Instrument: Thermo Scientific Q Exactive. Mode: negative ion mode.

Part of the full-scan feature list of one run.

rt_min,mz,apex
9.40,86.000,7.2e5
9.40,101.024,5.0e5
9.40,141.070,3.3e5
9.41,130.030,1.4e6
9.41,119.017,1.0e6
9.41,130.145,9.2e5
9.41,131.140,2.3e5
9.42,86.000,6.6e5
9.43,132.868,4.2e5
9.43,73.029,4.0e5
9.43,134.865,2.8e5
9.44,130.143,1.4e6
9.44,288.077,6.5e5
9.44,126.905,6.1e5
9.44,125.900,4.1e5
9.44,86.000,7.4e5
9.44,101.024,4.5e5
9.44,128.072,2.7e5
9.45,141.070,3.4e5
9.45,131.071,2.3e5
9.45,115.076,4.9e5
9.47,74.025,2.3e5
9.48,130.144,1.3e6
9.48,87.045,3.2e5
9.48,246.066,2.2e5
9.48,119.017,9.6e5
9.48,86.000,6.9e5
9.49,124.984,2.6e5
9.50,87.009,6.7e5
9.51,130.145,1.0e6
9.51,128.036,8.4e5
9.51,73.029,4.2e5
9.52,116.973,6.2e5
9.53,130.032,9.2e5
9.53,126.905,5.4e5
9.56,123.048,3.0e5
9.57,87.009,6.8e5
9.58,126.905,5.2e5
9.59,115.076,4.9e5
9.60,130.144,6.8e5
9.60,119.017,6.3e5
9.60,283.078,2.8e5
9.60,146.046,2.7e5
9.61,179.038,6.3e5
9.61,133.050,2.2e5
9.62,112.986,8.6e5
9.64,130.146,2.2e5
9.65,87.009,6.6e5
9.65,233.021,2.4e5
9.66,230.047,7.6e5
9.66,92.975,2.4e5
9.66,234.976,4.0e5
9.68,119.017,5.7e5
9.69,181.009,3.4e5
9.70,106.041,5.1e5
9.70,130.145,3.5e5
9.73,130.135,1.2e6
9.75,75.009,1.2e6
9.77,130.032,2.7e5
9.78,130.136,8.2e5
9.78,140.965,3.5e5
9.78,130.143,2.8e5
9.79,141.071,4.1e5
9.80,141.069,3.3e5
9.81,156.991,1.0e6
9.82,223.020,4.7e5
9.83,140.963,4.1e5
9.85,130.040,7.2e5
9.85,140.964,4.1e5
9.85,130.133,3.9e5
9.85,141.069,2.2e5
9.87,299.006,2.9e5
9.88,201.026,1.5e6
9.91,130.135,6.0e5
9.91,141.071,3.6e5
9.91,130.038,2.4e5
9.92,360.072,6.7e5
9.94,174.992,1.5e6
9.94,231.124,5.0e5
9.96,322.069,8.7e5
9.96,199.969,3.5e5
9.96,319.095,2.4e5
9.97,259.074,4.5e5
9.97,142.996,4.4e5
9.97,90.971,3.8e5
9.97,106.041,3.5e5
9.97,298.161,3.4e5
9.98,201.113,8.0e5
9.98,132.982,6.0e5
9.98,213.041,5.8e5
9.98,259.119,5.1e5
9.98,307.041,3.6e5
9.98,221.046,3.4e5
9.98,199.098,3.2e5
9.98,299.092,2.5e5
9.98,207.030,2.3e5
9.99,197.082,4.0e5
10.00,157.014,6.0e5
10.00,243.087,5.0e5
10.00,221.067,4.5e5
